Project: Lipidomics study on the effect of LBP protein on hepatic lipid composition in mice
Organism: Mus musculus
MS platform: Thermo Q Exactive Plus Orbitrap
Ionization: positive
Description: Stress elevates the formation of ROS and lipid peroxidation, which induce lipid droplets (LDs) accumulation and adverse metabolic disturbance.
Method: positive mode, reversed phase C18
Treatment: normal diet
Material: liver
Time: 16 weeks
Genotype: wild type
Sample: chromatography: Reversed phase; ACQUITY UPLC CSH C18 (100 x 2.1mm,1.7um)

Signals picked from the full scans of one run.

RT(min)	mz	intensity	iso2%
17.75	373.296	1.2e5	-
17.77	960.900	7.9e5	-
17.80	981.810	6.7e5	-
17.80	1771.664	6.0e5	-
17.80	1012.913	5.7e5	-
17.80	971.782	4.7e5	-
17.80	265.004	2.0e5	-
17.80	527.437	1.9e5	-
17.80	327.218	1.3e5	-
17.80	427.380	1.0e5	-
17.82	1774.608	4.9e5	-
17.82	605.554	4.3e5	-
17.82	1769.652	4.0e5	-
17.82	205.087	3.1e5	-
17.82	219.702	2.6e5	-
17.82	496.423	2.5e5	-
17.82	658.513	2.2e5	-
17.82	219.953	2.0e5	-
17.82	284.296	2.0e5	-
17.82	245.227	1.8e5	-
17.82	290.270	1.7e5	-
17.82	553.512	1.7e5	-
17.82	385.296	1.6e5	-
17.82	302.142	1.6e5	-
17.82	483.411	1.6e5	-
17.82	537.168	1.4e5	-
17.84	213.198	8.8e5	-
17.84	301.545	5.9e5	-
17.84	213.449	5.4e5	-
17.84	860.770	5.3e5	-
17.84	213.204	5.0e5	-
17.84	280.164	4.8e5	-
17.84	750.562	4.1e5	-
17.84	213.455	3.0e5	-
17.84	512.418	2.9e5	-
17.84	556.444	2.6e5	-
17.84	925.748	2.3e5	-
17.84	875.741	2.2e5	-
17.84	249.222	2.1e5	-
17.84	1747.577	1.9e5	-
17.84	573.903	1.8e5	-
17.84	261.067	1.7e5	-
17.84	252.205	1.6e5	-
17.84	225.149	1.3e5	-
17.84	201.113	1.3e5	-
17.84	380.339	1.2e5	-
17.84	355.249	1.1e5	-
17.84	299.187	1.0e5	-
17.86	362.291	1.2e5	-
17.86	273.134	8.6e4	-
17.88	868.827	3.1e5	-
17.88	760.224	1.2e5	-
17.88	228.197	1.2e5	-
17.91	927.838	5.5e5	-
17.91	871.775	4.6e5	-
17.91	226.952	1.3e5	-
17.91	345.899	9.3e4	-
17.93	298.275	8.4e4	-
17.93	836.773	8.2e4	-
17.95	901.765	1.1e6	21
17.95	911.807	9.5e5	-
17.95	966.937	6.7e5	-
17.95	220.205	6.3e5	-
17.95	1748.591	6.0e5	62
17.95	220.456	3.8e5	-
17.95	990.946	3.2e5	-
17.95	988.931	2.8e5	-
17.95	943.750	2.7e5	-
17.95	953.779	1.8e5	-
17.95	953.924	1.5e5	-
17.95	984.885	1.5e5	-
17.95	1035.687	1.4e5	-
17.95	970.771	1.3e5	-
17.95	312.226	1.0e5	-
17.95	232.118	8.2e4	-
17.95	523.475	6.6e4	-
17.95	245.176	6.2e4	-
17.95	212.700	5.5e4	-
17.98	1006.978	2.0e5	-
17.98	977.933	1.6e5	-
17.98	945.750	9.9e4	-
17.98	283.176	9.6e4	-
17.98	571.464	7.9e4	-
17.98	287.223	7.8e4	-
17.98	351.254	7.6e4	-
17.98	360.276	6.6e4	-
17.98	397.297	6.0e4	-
18.00	1020.995	2.7e5	-
18.00	253.181	1.3e5	-
18.00	356.354	9.1e4	-
18.00	629.557	7.9e4	-
18.00	274.166	7.5e4	-
18.00	610.544	6.5e4	-
18.02	899.804	1.5e5	-
18.02	446.350	1.0e5	-
18.02	872.723	1.0e5	-
18.02	273.134	8.7e4	-
18.02	595.662	6.9e4	-
18.04	519.411	8.1e4	-
18.04	216.924	8.0e4	-
18.04	259.119	5.7e4	-
18.07	1071.914	3.7e5	-
18.07	358.260	1.0e5	-
18.07	225.186	7.1e4	-
18.09	914.826	8.7e5	-
18.09	1151.053	2.0e5	-
18.09	530.408	1.0e5	-
18.09	532.387	7.1e4	-
18.09	230.103	6.2e4	-
18.11	608.674	8.9e5	-
18.11	793.689	2.7e5	-
18.11	425.328	6.4e4	-
18.11	370.333	5.0e4	-
18.13	990.947	4.8e5	-
18.13	239.129	8.4e4	-
18.13	903.770	6.9e4	-
18.13	285.171	5.6e4	-
18.16	969.887	4.3e5	-
18.16	622.689	3.3e5	-
18.16	1008.660	7.3e4	-
18.18	890.893	1.8e5	-
18.18	301.142	8.6e4	-
18.18	878.920	6.4e4	-
18.18	538.166	6.3e4	-
18.20	233.227	6.9e4	-
18.20	614.412	6.8e4	-
18.23	225.113	8.9e4	-
18.23	230.176	8.8e4	-
18.23	244.192	7.6e4	-
18.25	978.946	2.7e5	-
18.25	1094.989	2.3e5	-
18.25	343.249	8.9e4	-
18.25	828.717	8.8e4	-
18.25	340.295	7.7e4	-
18.25	381.218	7.0e4	-
18.25	299.186	6.8e4	-
18.25	292.228	6.3e4	-
18.25	321.243	5.6e4	-
18.27	241.223	1.3e5	-
18.27	600.471	1.1e5	-
18.27	688.594	8.0e4	-
18.27	674.579	7.3e4	-
18.27	470.409	7.0e4	-
18.29	853.731	2.2e5	-
18.29	226.181	8.2e4	-
18.29	947.884	7.7e4	-
18.31	992.963	1.0e6	-
18.31	250.989	7.2e4	-
18.31	313.202	6.5e4	-
18.31	216.160	5.9e4	-
18.34	344.281	8.5e4	-
18.34	523.475	7.9e4	-
18.34	307.228	6.0e4	-
18.36	824.864	1.2e5	-
18.36	206.196	1.1e5	-
18.36	887.688	9.7e4	-
18.36	946.883	8.8e4	-
18.36	836.774	7.3e4	-
18.36	206.447	6.6e4	-
18.39	301.547	1.9e5	-
18.39	636.706	1.3e5	-
18.39	588.477	8.0e4	-
18.39	249.150	7.8e4	-
18.39	982.870	6.7e4	-
18.39	332.165	5.9e4	-
18.41	1666.505	1.4e5	-
18.41	941.733	1.1e5	-
18.41	223.097	9.4e4	-
18.41	532.423	8.6e4	-
18.41	486.382	8.2e4	-
18.41	297.171	8.0e4	-
18.41	233.155	6.2e4	-
18.41	1695.539	6.1e4	-
18.43	852.882	1.9e5	-
18.43	1688.578	1.4e5	-
18.43	853.904	1.4e5	-
18.43	1715.602	1.1e5	-
18.43	916.721	9.6e4	-
18.43	219.708	9.5e4	-
18.43	878.920	9.1e4	-
18.43	688.594	8.9e4	-
18.43	216.069	8.0e4	-
18.43	370.296	7.5e4	-
18.43	227.207	7.3e4	-
18.43	316.249	6.7e4	-
18.43	212.700	6.4e4	-
18.43	456.393	6.2e4	-
18.45	220.040	1.1e5	-
18.45	917.719	1.0e5	-
18.45	610.544	1.0e5	-
18.45	252.205	9.8e4	-
18.45	571.464	8.5e4	-
18.45	272.259	7.6e4	-
18.45	263.165	7.5e4	-
18.45	846.756	5.9e4	-
18.47	378.979	8.9e4	-
18.47	302.234	8.2e4	-
18.50	1748.590	2.0e5	-
18.50	880.735	1.6e5	-
18.50	903.771	1.2e5	-
18.50	1716.613	9.9e4	-
18.50	984.885	8.8e4	-
18.50	538.167	7.9e4	-
18.52	1746.576	1.4e5	-
18.52	280.073	1.1e5	-
18.52	243.197	7.0e4	-
18.52	854.861	6.6e4	-
18.52	206.447	5.7e4	-
18.54	301.142	7.0e4	-
18.57	915.828	1.1e5	-
18.59	1075.041	1.9e5	-
18.59	528.429	9.3e4	-
18.59	587.547	6.4e4	-
18.59	420.321	5.6e4	-
18.61	202.108	8.4e4	-
18.61	271.155	7.9e4	-
18.61	272.150	7.4e4	-
18.61	436.344	7.3e4	-
18.61	211.170	6.9e4	-
18.61	397.311	5.7e4	-
18.63	979.950	9.4e4	-
18.63	225.113	8.5e4	-
18.65	656.585	7.8e4	-
18.65	207.175	7.5e4	-
18.65	250.989	7.1e4	-
18.65	220.015	6.1e4	-
18.68	261.133	8.4e4	-
18.68	453.231	7.1e4	-
18.70	379.015	9.4e4	-
18.70	447.349	8.5e4	-
18.72	1103.073	3.6e5	-
18.72	323.186	7.3e4	-
18.75	1077.057	5.0e5	-
18.75	692.768	3.4e5	-
18.75	230.176	8.4e4	-
18.77	530.444	7.2e4	-
18.77	355.249	7.1e4	-
18.79	237.222	2.3e5	-
18.79	532.423	8.8e4	-
18.79	203.092	8.0e4	-
18.79	233.227	7.5e4	-
18.79	300.218	6.9e4	-
18.79	255.123	6.7e4	-
18.79	411.312	5.8e4	-
18.81	227.201	1.5e5	-
18.81	343.155	1.2e5	-
18.81	351.254	9.9e4	-
18.81	314.242	7.9e4	-
18.81	295.154	6.8e4	-
18.81	439.343	6.1e4	-
18.81	475.384	5.8e4	-
18.81	393.067	5.6e4	-
18.84	217.108	4.5e5	-
18.84	233.191	1.0e5	-
18.84	483.370	8.5e4	-
18.84	285.171	7.8e4	-
18.84	339.254	7.5e4	-
18.84	392.995	7.4e4	-
18.86	294.125	1.1e5	-
18.86	244.192	9.9e4	-
18.86	587.547	9.5e4	-
18.86	245.176	7.4e4	-
18.86	629.558	7.1e4	-
18.86	397.297	7.0e4	-
18.86	425.328	6.7e4	-
18.86	476.360	5.9e4	-
18.86	251.129	5.6e4	-
18.88	331.162	5.6e5	-
18.88	317.146	5.4e5	-
18.88	239.226	4.3e5	-
18.88	1715.604	1.1e5	-
18.88	358.260	1.1e5	-
18.88	880.936	1.1e5	-
18.88	947.884	9.6e4	-
18.88	824.865	9.5e4	-
18.88	527.437	9.4e4	-
18.88	688.594	9.3e4	-
18.88	887.688	8.4e4	-
18.91	764.578	6.2e5	-
18.91	380.215	3.4e5	-
18.91	455.390	2.8e5	-
18.91	469.407	2.6e5	-
18.91	225.210	2.4e5	-
18.91	441.374	1.2e5	-
18.91	917.720	7.3e4	-
18.91	246.244	7.0e4	-
18.91	388.270	6.4e4	-
18.91	227.213	5.5e4	-
18.93	255.233	3.0e5	-
18.93	301.542	2.0e5	-
18.93	853.904	9.9e4	-
18.93	295.192	9.6e4	-
18.93	202.108	8.6e4	-
18.93	401.343	8.4e4	-
18.93	873.780	6.8e4	-
18.93	1008.660	6.4e4	-
18.95	301.550	1.2e5	-
18.95	260.150	1.0e5	-
18.95	440.412	9.8e4	-
18.95	297.171	8.7e4	-
18.95	588.477	7.7e4	-
18.95	215.165	6.0e4	-
18.95	212.700	5.8e4	-
18.97	299.186	8.6e4	-
18.97	340.295	7.8e4	-
18.97	234.135	7.8e4	-
18.97	538.166	6.8e4	-
19.00	569.908	1.2e5	-
19.00	223.098	8.2e4	-
19.02	298.275	8.7e4	-
19.02	474.345	7.9e4	-
19.02	243.196	7.3e4	-
19.02	370.296	7.3e4	-
19.02	292.228	6.5e4	-
19.04	385.296	1.2e5	-
19.04	366.110	1.0e5	-
19.04	323.223	9.3e4	-
19.04	342.265	8.0e4	-
19.07	419.317	2.1e5	-
19.07	219.175	9.7e4	-
19.07	271.155	8.0e4	-
19.07	702.540	7.6e4	-
19.07	638.575	6.7e4	-
19.09	219.212	1.1e5	-
19.09	458.350	5.8e4	-
19.11	228.233	1.4e5	-
19.11	467.375	1.1e5	-
19.11	887.688	9.4e4	-
19.11	230.176	9.3e4	-
19.11	614.184	8.4e4	-
19.13	223.134	9.8e4	-
19.13	275.278	8.2e4	-
19.13	257.212	6.7e4	-
19.13	216.160	6.4e4	-
19.13	910.795	6.2e4	-
19.15	516.392	1.4e5	-
19.15	420.321	8.9e4	-
19.15	272.231	7.8e4	-
19.18	270.044	1.0e5	-
19.18	440.412	8.2e4	-
19.18	287.242	6.8e4	-
19.18	213.186	6.5e4	-
19.18	428.920	5.7e4	-
19.20	584.476	1.5e5	-
19.20	261.132	7.9e4	-
19.20	644.498	7.3e4	-
19.20	411.312	7.1e4	-
19.20	302.142	6.7e4	-
19.20	300.218	6.3e4	-
19.20	837.773	6.0e4	-
19.22	483.370	9.2e4	-
19.22	944.751	7.0e4	-
19.25	565.914	1.1e5	-
19.25	263.165	1.0e5	-
19.25	584.528	8.7e4	-
19.25	961.903	8.7e4	-
19.25	268.200	8.5e4	-
19.25	629.558	7.6e4	-
19.25	314.242	6.9e4	-
19.27	356.354	1.0e5	-
19.27	399.349	9.2e4	-
19.27	681.487	8.5e4	-
19.27	220.015	8.3e4	-
19.27	287.223	7.9e4	-
19.27	916.721	7.8e4	-
19.27	269.139	7.0e4	-
19.27	544.423	6.9e4	-
19.27	914.707	6.6e4	-
19.27	295.154	6.1e4	-
19.27	219.139	5.2e4	-
19.29	323.186	9.2e4	-
19.29	1033.674	8.6e4	-
19.29	331.003	7.5e4	-
19.29	244.192	7.2e4	-
19.29	847.708	6.8e4	-
19.29	270.244	6.3e4	-
19.31	447.349	9.5e4	-
19.31	265.145	9.4e4	-
19.31	215.165	7.7e4	-
19.31	915.829	7.6e4	-
19.31	223.097	7.2e4	-
19.31	513.422	6.5e4	-
19.31	514.413	5.9e4	-
19.31	287.150	5.7e4	-
19.34	917.719	7.6e4	-
19.34	245.176	7.0e4	-
19.34	970.770	6.7e4	-
19.34	873.780	6.1e4	-
19.34	1035.686	6.0e4	-
19.36	610.544	9.7e4	-
19.36	903.772	7.7e4	-
19.38	586.543	2.1e5	-
19.38	489.400	1.1e5	-
19.38	273.134	9.7e4	-
19.38	355.249	8.4e4	-
19.38	528.429	7.6e4	-
19.38	250.989	7.5e4	-
19.38	235.134	6.0e4	-
19.41	216.069	9.9e4	-
19.41	360.276	8.2e4	-
